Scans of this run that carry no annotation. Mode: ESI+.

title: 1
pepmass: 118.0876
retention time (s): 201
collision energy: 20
|mass|INTENSITY|
|---|---|
|114.218|100|

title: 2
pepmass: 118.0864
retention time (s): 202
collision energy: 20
|mass|INTENSITY|
|---|---|
|116.176|100|
|118.084|78|

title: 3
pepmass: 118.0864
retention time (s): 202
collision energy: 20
|mass|INTENSITY|
|---|---|
|118.094|100|

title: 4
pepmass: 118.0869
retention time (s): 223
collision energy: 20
|mass|INTENSITY|
|---|---|
|118.089|100|

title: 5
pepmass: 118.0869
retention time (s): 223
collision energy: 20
|mass|INTENSITY|
|---|---|
|118.086|100|

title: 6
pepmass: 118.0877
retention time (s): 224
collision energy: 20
|mass|INTENSITY|
|---|---|
|112.375|100|

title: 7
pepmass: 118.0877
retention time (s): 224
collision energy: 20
|mass|INTENSITY|
|---|---|
|118.090|100|

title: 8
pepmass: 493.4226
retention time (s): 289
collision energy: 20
|mass|INTENSITY|
|---|---|
|164.161|3|
|187.147|3|
|297.237|3|
|413.326|3|
|493.427|100|

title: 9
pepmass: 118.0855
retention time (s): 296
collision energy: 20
|mass|INTENSITY|
|---|---|
|118.087|100|

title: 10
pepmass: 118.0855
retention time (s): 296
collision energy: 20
|mass|INTENSITY|
|---|---|
|118.087|100|

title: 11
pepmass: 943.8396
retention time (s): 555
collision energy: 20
|mass|INTENSITY|
|---|---|
|117.091|58|
|120.881|92|
|160.808|100|
|299.252|56|
|943.832|81|

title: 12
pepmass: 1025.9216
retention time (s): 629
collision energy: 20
|mass|INTENSITY|
|---|---|
|599.487|25|
|687.658|100|
|795.642|23|
|1025.912|62|

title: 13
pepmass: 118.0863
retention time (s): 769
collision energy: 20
|mass|INTENSITY|
|---|---|
|100.254|26|
|118.085|100|

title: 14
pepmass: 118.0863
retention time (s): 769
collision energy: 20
|mass|INTENSITY|
|---|---|
|118.084|100|

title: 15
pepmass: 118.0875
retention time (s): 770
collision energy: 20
|mass|INTENSITY|
|---|---|
|118.082|100|

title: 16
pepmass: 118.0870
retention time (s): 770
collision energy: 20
|mass|INTENSITY|
|---|---|
|118.087|100|

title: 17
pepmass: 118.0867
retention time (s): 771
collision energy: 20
|mass|INTENSITY|
|---|---|
|103.007|100|
|105.653|33|
|115.735|57|
|118.085|36|

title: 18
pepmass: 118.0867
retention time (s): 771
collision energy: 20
|mass|INTENSITY|
|---|---|
|118.084|14|
|118.093|100|

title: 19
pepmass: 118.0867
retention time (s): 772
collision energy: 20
|mass|INTENSITY|
|---|---|
|118.079|90|
|118.096|100|

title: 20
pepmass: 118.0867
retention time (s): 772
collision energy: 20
|mass|INTENSITY|
|---|---|
|118.088|100|

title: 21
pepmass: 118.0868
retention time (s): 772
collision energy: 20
|mass|INTENSITY|
|---|---|
|118.088|100|

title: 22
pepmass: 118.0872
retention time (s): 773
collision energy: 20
|mass|INTENSITY|
|---|---|
|118.087|100|

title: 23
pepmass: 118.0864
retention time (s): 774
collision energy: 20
|mass|INTENSITY|
|---|---|
|118.079|100|
|118.086|100|

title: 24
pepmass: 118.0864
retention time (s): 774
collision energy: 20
|mass|INTENSITY|
|---|---|
|118.083|100|
|118.090|77|

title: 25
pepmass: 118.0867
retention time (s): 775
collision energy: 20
|mass|INTENSITY|
|---|---|
|118.079|30|
|118.086|100|

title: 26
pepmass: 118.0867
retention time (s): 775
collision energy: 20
|mass|INTENSITY|
|---|---|
|118.092|100|

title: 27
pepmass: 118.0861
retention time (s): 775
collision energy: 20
|mass|INTENSITY|
|---|---|
|118.082|100|

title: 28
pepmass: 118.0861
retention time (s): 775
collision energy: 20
|mass|INTENSITY|
|---|---|
|118.091|100|

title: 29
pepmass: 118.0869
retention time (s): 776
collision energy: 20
|mass|INTENSITY|
|---|---|
|118.086|100|
|118.095|46|

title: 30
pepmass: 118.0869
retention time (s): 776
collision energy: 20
|mass|INTENSITY|
|---|---|
|118.083|100|

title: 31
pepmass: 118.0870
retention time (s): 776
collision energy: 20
|mass|INTENSITY|
|---|---|
|118.090|100|

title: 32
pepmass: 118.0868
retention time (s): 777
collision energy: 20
|mass|INTENSITY|
|---|---|
|118.085|100|

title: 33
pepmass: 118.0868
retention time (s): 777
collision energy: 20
|mass|INTENSITY|
|---|---|
|118.085|62|
|118.093|100|

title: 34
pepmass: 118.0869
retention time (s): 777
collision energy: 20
|mass|INTENSITY|
|---|---|
|106.198|100|
|109.779|37|
|112.104|84|
|113.362|37|

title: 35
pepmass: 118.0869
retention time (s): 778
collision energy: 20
|mass|INTENSITY|
|---|---|
|118.091|100|

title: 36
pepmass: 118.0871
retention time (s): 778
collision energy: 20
|mass|INTENSITY|
|---|---|
|110.910|100|

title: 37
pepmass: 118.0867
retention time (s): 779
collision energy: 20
|mass|INTENSITY|
|---|---|
|113.294|100|

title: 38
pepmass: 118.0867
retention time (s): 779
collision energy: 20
|mass|INTENSITY|
|---|---|
|118.086|100|

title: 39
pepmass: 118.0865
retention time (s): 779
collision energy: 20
|mass|INTENSITY|
|---|---|
|118.087|100|
|118.097|36|

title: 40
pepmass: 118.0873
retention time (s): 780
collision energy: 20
|mass|INTENSITY|
|---|---|
|118.079|100|
|118.087|35|

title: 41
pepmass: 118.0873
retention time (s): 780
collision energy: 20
|mass|INTENSITY|
|---|---|
|118.082|100|

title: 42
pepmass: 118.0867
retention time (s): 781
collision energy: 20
|mass|INTENSITY|
|---|---|
|106.049|100|
|118.084|100|

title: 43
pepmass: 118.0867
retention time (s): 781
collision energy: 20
|mass|INTENSITY|
|---|---|
|118.087|100|

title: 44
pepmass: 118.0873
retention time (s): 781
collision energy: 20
|mass|INTENSITY|
|---|---|
|100.254|50|
|118.085|100|

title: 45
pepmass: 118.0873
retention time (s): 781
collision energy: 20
|mass|INTENSITY|
|---|---|
|118.089|100|

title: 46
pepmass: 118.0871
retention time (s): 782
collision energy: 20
|mass|INTENSITY|
|---|---|
|112.043|36|
|115.176|47|
|118.083|100|

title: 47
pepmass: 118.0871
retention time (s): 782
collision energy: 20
|mass|INTENSITY|
|---|---|
|118.088|100|

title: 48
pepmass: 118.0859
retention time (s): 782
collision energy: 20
|mass|INTENSITY|
|---|---|
|113.987|100|

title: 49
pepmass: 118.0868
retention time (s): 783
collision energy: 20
|mass|INTENSITY|
|---|---|
|104.256|100|

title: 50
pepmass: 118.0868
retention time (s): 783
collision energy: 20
|mass|INTENSITY|
|---|---|
|118.087|100|

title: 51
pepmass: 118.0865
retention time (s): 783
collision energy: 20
|mass|INTENSITY|
|---|---|
|108.929|84|
|114.009|39|
|118.088|100|

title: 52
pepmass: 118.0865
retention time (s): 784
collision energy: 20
|mass|INTENSITY|
|---|---|
|118.091|100|

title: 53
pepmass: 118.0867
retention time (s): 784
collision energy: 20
|mass|INTENSITY|
|---|---|
|110.785|90|
|118.083|100|

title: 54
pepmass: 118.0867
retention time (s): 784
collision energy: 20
|mass|INTENSITY|
|---|---|
|118.085|100|

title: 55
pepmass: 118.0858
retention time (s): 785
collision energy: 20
|mass|INTENSITY|
|---|---|
|118.079|75|
|118.088|100|

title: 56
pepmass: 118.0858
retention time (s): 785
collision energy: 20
|mass|INTENSITY|
|---|---|
|118.081|100|
|118.087|63|

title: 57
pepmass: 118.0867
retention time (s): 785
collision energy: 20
|mass|INTENSITY|
|---|---|
|102.690|44|
|114.153|84|
|118.084|100|

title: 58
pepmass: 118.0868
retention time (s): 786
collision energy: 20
|mass|INTENSITY|
|---|---|
|118.088|100|

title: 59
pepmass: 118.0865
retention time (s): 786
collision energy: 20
|mass|INTENSITY|
|---|---|
|118.082|100|

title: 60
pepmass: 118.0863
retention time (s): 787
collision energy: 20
|mass|INTENSITY|
|---|---|
|104.211|25|
|118.087|100|

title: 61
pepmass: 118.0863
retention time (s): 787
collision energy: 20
|mass|INTENSITY|
|---|---|
|118.086|100|

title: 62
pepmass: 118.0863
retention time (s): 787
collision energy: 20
|mass|INTENSITY|
|---|---|
|118.086|100|
|118.091|72|

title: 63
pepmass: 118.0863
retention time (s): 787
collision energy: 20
|mass|INTENSITY|
|---|---|
|118.085|100|

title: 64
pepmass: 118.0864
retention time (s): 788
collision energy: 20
|mass|INTENSITY|
|---|---|
|118.092|100|
|118.101|73|

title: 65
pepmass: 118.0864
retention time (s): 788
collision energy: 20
|mass|INTENSITY|
|---|---|
|118.084|100|

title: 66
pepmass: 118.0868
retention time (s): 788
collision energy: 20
|mass|INTENSITY|
|---|---|
|118.081|100|

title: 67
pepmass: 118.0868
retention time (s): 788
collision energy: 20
|mass|INTENSITY|
|---|---|
|118.085|100|

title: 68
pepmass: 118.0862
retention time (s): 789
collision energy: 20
|mass|INTENSITY|
|---|---|
|118.088|100|

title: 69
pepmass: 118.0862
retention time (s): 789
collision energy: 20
|mass|INTENSITY|
|---|---|
|118.081|82|
|118.090|100|

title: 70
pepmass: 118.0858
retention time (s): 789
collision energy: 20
|mass|INTENSITY|
|---|---|
|118.090|100|

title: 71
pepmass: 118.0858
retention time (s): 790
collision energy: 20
|mass|INTENSITY|
|---|---|
|118.085|100|

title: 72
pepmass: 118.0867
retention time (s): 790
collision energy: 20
|mass|INTENSITY|
|---|---|
|118.072|100|
|118.091|83|

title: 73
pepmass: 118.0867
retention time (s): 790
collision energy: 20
|mass|INTENSITY|
|---|---|
|118.083|100|

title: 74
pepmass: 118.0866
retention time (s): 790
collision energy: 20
|mass|INTENSITY|
|---|---|
|103.540|100|
|118.086|83|

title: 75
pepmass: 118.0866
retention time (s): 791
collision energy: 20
|mass|INTENSITY|
|---|---|
|118.081|100|

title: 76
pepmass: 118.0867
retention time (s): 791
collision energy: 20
|mass|INTENSITY|
|---|---|
|118.087|100|

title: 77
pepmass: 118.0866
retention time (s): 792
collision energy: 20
|mass|INTENSITY|
|---|---|
|118.081|100|
|118.089|31|

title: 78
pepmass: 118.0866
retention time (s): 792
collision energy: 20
|mass|INTENSITY|
|---|---|
|118.084|100|

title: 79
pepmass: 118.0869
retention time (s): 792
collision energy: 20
|mass|INTENSITY|
|---|---|
|118.089|100|

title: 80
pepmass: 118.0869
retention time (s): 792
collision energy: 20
|mass|INTENSITY|
|---|---|
|118.086|100|

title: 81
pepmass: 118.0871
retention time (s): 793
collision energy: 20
|mass|INTENSITY|
|---|---|
|101.064|64|
|118.085|100|

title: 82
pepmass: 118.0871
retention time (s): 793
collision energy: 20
|mass|INTENSITY|
|---|---|
|118.081|100|

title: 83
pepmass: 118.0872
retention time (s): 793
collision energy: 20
|mass|INTENSITY|
|---|---|
|118.087|100|

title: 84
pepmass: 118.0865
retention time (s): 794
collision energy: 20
|mass|INTENSITY|
|---|---|
|102.273|26|
|118.084|100|

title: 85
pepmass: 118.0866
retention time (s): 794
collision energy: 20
|mass|INTENSITY|
|---|---|
|118.081|100|

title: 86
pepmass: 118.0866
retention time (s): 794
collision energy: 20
|mass|INTENSITY|
|---|---|
|118.091|100|

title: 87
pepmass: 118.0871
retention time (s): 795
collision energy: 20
|mass|INTENSITY|
|---|---|
|110.414|100|
|118.089|34|

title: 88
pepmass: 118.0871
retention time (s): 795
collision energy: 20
|mass|INTENSITY|
|---|---|
|118.088|100|

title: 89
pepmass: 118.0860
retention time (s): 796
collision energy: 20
|mass|INTENSITY|
|---|---|
|101.809|19|
|118.085|100|

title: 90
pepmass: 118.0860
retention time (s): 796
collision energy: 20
|mass|INTENSITY|
|---|---|
|118.088|100|

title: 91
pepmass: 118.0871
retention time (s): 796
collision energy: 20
|mass|INTENSITY|
|---|---|
|104.036|100|
|118.089|100|

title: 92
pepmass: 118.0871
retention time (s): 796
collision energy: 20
|mass|INTENSITY|
|---|---|
|118.087|100|

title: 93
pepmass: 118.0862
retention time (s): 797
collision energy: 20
|mass|INTENSITY|
|---|---|
|118.083|100|

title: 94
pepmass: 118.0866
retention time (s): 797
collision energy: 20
|mass|INTENSITY|
|---|---|
|118.083|100|

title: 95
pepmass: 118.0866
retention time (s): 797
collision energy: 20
|mass|INTENSITY|
|---|---|
|118.083|100|

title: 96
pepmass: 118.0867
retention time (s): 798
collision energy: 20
|mass|INTENSITY|
|---|---|
|118.085|100|

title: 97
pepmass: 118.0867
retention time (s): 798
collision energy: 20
|mass|INTENSITY|
|---|---|
|118.091|100|

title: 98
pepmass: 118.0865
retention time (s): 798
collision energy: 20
|mass|INTENSITY|
|---|---|
|106.542|52|
|118.083|100|

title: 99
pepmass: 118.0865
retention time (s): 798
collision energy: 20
|mass|INTENSITY|
|---|---|
|118.078|88|
|118.086|100|

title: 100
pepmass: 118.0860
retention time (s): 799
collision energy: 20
|mass|INTENSITY|
|---|---|
|105.745|75|
|111.881|35|
|118.086|100|

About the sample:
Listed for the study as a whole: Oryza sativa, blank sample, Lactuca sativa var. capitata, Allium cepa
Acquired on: Waters Xevo G2 Q-Tof
This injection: organism: Cucurbita maxima; tissue: seed
Project: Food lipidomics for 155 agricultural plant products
